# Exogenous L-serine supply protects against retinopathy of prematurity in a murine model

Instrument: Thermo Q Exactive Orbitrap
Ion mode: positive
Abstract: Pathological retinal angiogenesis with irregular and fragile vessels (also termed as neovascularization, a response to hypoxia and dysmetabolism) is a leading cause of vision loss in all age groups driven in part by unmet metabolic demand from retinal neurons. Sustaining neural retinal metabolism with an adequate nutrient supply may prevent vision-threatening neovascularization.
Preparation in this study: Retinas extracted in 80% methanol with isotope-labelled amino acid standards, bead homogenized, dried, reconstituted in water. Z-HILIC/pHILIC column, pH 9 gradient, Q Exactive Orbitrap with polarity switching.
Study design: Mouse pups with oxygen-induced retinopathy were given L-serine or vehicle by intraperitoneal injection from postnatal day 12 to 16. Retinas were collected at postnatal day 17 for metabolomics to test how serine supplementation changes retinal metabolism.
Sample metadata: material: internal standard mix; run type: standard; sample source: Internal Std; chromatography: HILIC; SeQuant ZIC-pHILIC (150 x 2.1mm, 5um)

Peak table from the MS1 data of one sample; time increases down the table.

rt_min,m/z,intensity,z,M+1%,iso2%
13.18,367.0479,8.6e3,-,-,-
13.18,290.1451,8.0e3,-,-,-
13.18,220.9992,7.8e3,-,-,-
13.18,131.1178,7.1e3,-,-,-
13.18,283.9664,6.2e3,-,-,-
13.21,461.8843,7.3e3,-,-,-
13.21,422.9775,6.1e3,-,-,-
13.23,120.9662,3.1e4,-,-,-
13.23,364.9933,1.3e4,-,-,-
13.23,345.9874,1.2e4,-,-,-
13.23,389.1310,8.2e3,-,-,-
13.25,381.0785,1.2e4,-,-,-
13.25,343.9330,9.5e3,-,-,-
13.25,194.1171,8.0e3,-,-,-
13.25,221.0027,6.0e3,-,-,-
13.27,365.1046,4.6e4,1,13,-
13.30,257.9588,7.7e3,-,-,-
13.32,165.0501,1.1e4,-,-,-
13.32,303.1179,7.3e3,-,-,-
13.32,423.8990,6.7e3,-,-,-
13.39,318.9669,1.7e4,-,-,-
13.39,124.1120,6.5e3,-,-,-
13.41,431.1017,1.9e4,-,-,-
13.41,449.0761,1.5e4,-,-,-
13.41,166.0859,1.2e4,-,-,-
13.43,113.0541,6.1e3,-,-,-
13.46,120.0808,9.1e3,-,-,-
13.48,184.0600,6.7e3,-,-,-
13.48,99.0808,6.2e3,-,-,-
13.50,291.1291,4.5e4,-,-,-
13.50,199.1423,2.8e4,-,-,-
13.50,144.9499,2.7e4,-,-,-
13.50,439.1414,1.2e4,-,-,-
13.50,158.9217,1.1e4,-,-,-
13.53,203.0061,1.4e4,-,-,-
13.53,360.8576,8.8e3,-,-,-
13.53,122.0080,7.9e3,-,-,-
13.53,78.3378,6.5e3,-,-,-
13.53,200.1833,6.2e3,-,-,-
13.53,112.0952,6.1e3,-,-,-
13.55,218.9837,2.0e4,-,-,-
13.55,300.8909,1.9e4,-,-,-
13.55,262.9062,9.7e3,-,-,-
13.55,354.8972,7.8e3,-,-,-
13.57,240.9897,3.1e4,-,-,-
13.57,310.1308,2.2e4,-,-,-
13.57,195.0872,6.4e3,-,-,-
13.60,340.8835,7.5e3,-,-,-
13.60,316.2838,6.2e3,-,-,-
13.60,243.2061,6.1e3,-,-,-
13.60,316.8649,5.9e3,-,-,-
13.62,144.0653,7.1e3,-,-,-
13.62,131.1177,6.4e3,-,-,-
13.64,146.9485,1.0e4,-,-,-
13.64,78.3378,6.5e3,-,-,-
13.64,140.0105,6.2e3,-,-,-
13.67,304.1608,1.5e4,-,-,-
13.67,276.1546,1.2e4,-,-,-
13.67,421.1023,1.2e4,-,-,-
13.67,195.9677,6.6e3,-,-,-
13.67,136.0755,6.1e3,-,-,-
13.69,308.0801,1.8e4,-,-,-
13.69,263.0494,7.6e3,-,-,-
13.69,276.1658,6.5e3,-,-,-
13.69,674.0719,6.1e3,-,-,-
13.71,340.0272,1.7e4,-,-,-
13.71,203.0520,1.5e4,-,-,-
13.71,651.1150,1.0e4,-,-,-
13.71,194.1018,7.2e3,-,-,-
13.74,307.5842,4.0e4,-,-,-
13.74,246.1554,3.2e4,-,-,-
13.74,124.9998,1.9e4,-,-,-
13.74,326.0558,1.6e4,-,-,-
13.74,657.1228,9.1e3,-,-,-
13.74,134.0810,9.1e3,-,-,-
13.76,286.0862,9.9e3,-,-,-
13.76,122.0069,8.5e3,-,-,-
13.76,203.1385,8.2e3,-,-,-
13.76,185.0700,6.9e3,-,-,-
13.76,288.2021,6.5e3,-,-,-
13.81,206.0548,3.9e4,-,-,-
13.83,227.1132,4.4e4,-,-,-
13.83,204.0432,7.6e3,-,-,-
13.83,124.1120,6.7e3,-,-,-
13.83,159.1125,6.1e3,-,-,-
13.85,363.9979,8.2e3,-,-,-
13.85,122.0080,8.1e3,-,-,-
13.85,101.0600,6.8e3,-,-,-
13.87,215.0156,2.5e4,-,-,-
13.87,289.1610,7.3e3,-,-,-
13.87,148.0965,6.9e3,-,-,-
13.87,314.8758,6.8e3,-,-,-
13.87,244.0922,6.3e3,-,-,-
13.87,304.2475,6.0e3,-,-,-
13.90,262.1503,1.2e4,-,-,-
13.90,284.0318,9.5e3,-,-,-
13.90,222.0286,7.0e3,-,-,-
13.90,84.4293,6.7e3,-,-,-
13.90,94.0655,6.3e3,-,-,-
13.90,82.0143,6.2e3,-,-,-
13.92,223.0741,3.5e4,-,-,-
13.92,245.0560,1.3e4,-,-,-
13.92,444.0308,1.2e4,-,-,-
13.92,88.0220,1.0e4,-,-,-
13.92,106.0528,6.6e3,-,-,-
13.92,122.0568,6.1e3,-,-,-
13.94,316.8648,6.3e3,-,-,-
13.94,265.0552,6.0e3,-,-,-
13.97,145.0138,2.5e4,-,-,-
13.97,243.0734,1.5e4,-,-,-
13.99,298.9020,1.9e4,-,-,-
13.99,224.9875,6.2e3,-,-,-
14.01,236.8987,1.6e4,-,-,-
14.04,273.0392,6.2e3,-,-,-
14.04,379.2369,5.9e3,-,-,-
14.06,218.1494,3.2e4,-,-,-
14.06,164.9297,1.8e4,-,-,-
14.06,527.1575,8.2e3,-,-,-
14.08,151.1188,9.2e3,-,-,-
14.08,288.2023,7.9e3,-,-,-
14.10,169.1423,1.6e4,-,-,-
14.10,331.0632,9.2e3,-,-,-
14.10,217.9496,8.5e3,-,-,-
14.10,145.0969,7.7e3,-,-,-
14.10,298.0961,7.7e3,-,-,-
14.10,73.0654,6.4e3,-,-,-
14.10,416.3725,6.0e3,-,-,-
14.13,145.0138,2.5e4,-,-,-
14.13,252.9965,6.5e3,-,-,-
14.15,177.1270,6.1e3,-,-,-
14.17,330.0600,1.9e4,-,-,-
14.17,250.0928,1.6e4,-,-,-
14.17,352.0419,1.1e4,-,-,-
14.17,313.0334,1.0e4,-,-,-
14.17,375.1178,7.9e3,-,-,-
14.17,750.5612,7.4e3,-,-,-
14.20,144.9499,2.6e4,-,-,-
14.20,187.1437,7.5e3,-,-,-
14.20,295.0232,5.9e3,-,-,-
14.22,232.1398,2.2e4,-,-,-
14.22,114.1110,8.5e3,-,-,-
14.22,304.2475,5.9e3,-,-,-
14.24,230.1394,6.7e3,-,-,-
14.24,113.0541,6.3e3,-,-,-
14.27,176.0913,6.1e3,-,-,-
14.29,379.2371,6.5e3,-,-,-
14.29,164.9201,6.1e3,-,-,-
14.38,371.6039,1.9e4,-,-,-
14.38,742.2006,1.1e4,-,-,-
14.40,232.1650,7.7e3,-,-,-
14.40,391.9598,6.7e3,-,-,-
14.40,153.0907,6.6e3,-,-,-
14.40,124.0757,6.1e3,-,-,-
14.40,69.0453,6.0e3,-,-,-
14.40,213.1593,5.9e3,-,-,-
14.47,299.2574,5.9e3,-,-,-
14.50,152.1067,6.6e3,-,-,-
14.52,112.0759,6.5e3,-,-,-
14.52,148.0965,5.9e3,-,-,-
14.54,129.1022,4.5e4,-,-,-
14.57,371.1619,5.9e3,-,-,-
14.59,212.1640,6.0e3,-,-,-
14.61,105.9536,3.9e4,-,-,-
14.61,184.1804,7.0e3,-,-,-
14.66,416.3725,6.0e3,-,-,-
14.68,112.0952,6.3e3,-,-,-
14.70,200.1833,5.8e3,-,-,-
14.73,213.0727,6.6e3,-,-,-
14.75,242.9067,7.3e3,-,-,-
14.77,304.2475,8.4e3,-,-,-
14.77,94.0655,6.4e3,-,-,-
14.77,126.0759,6.1e3,-,-,-
14.77,87.0557,6.0e3,-,-,-
14.79,141.0656,6.0e3,-,-,-
14.79,170.0920,6.0e3,-,-,-
14.82,89.0714,9.5e3,-,-,-
14.82,345.0968,6.1e3,-,-,-
14.82,152.1066,6.0e3,-,-,-
14.84,82.0657,5.9e3,-,-,-
14.86,293.1155,6.7e3,-,-,-
14.89,601.1942,1.2e4,-,-,-
14.89,210.1959,7.5e3,-,-,-
14.89,123.0804,6.6e3,-,-,-
14.91,464.0805,2.2e4,-,-,-
14.91,72.0450,6.9e3,-,-,-
14.93,103.0869,2.2e4,-,-,-
14.93,138.0911,6.4e3,-,-,-
14.96,537.0985,7.7e3,-,-,-
14.98,173.0805,6.0e3,-,-,-
15.02,145.1333,1.0e4,-,-,-
15.02,213.0727,6.3e3,-,-,-
15.02,78.3375,6.1e3,-,-,-
15.05,169.1331,7.9e3,-,-,-
15.07,158.9153,6.6e3,-,-,-
15.12,276.1071,6.7e3,-,-,-
15.16,156.1492,8.9e3,-,-,-
15.18,180.9035,7.8e3,-,-,-
15.18,242.1048,7.5e3,-,-,-
15.18,135.1014,6.2e3,-,-,-
15.21,152.1067,6.0e3,-,-,-
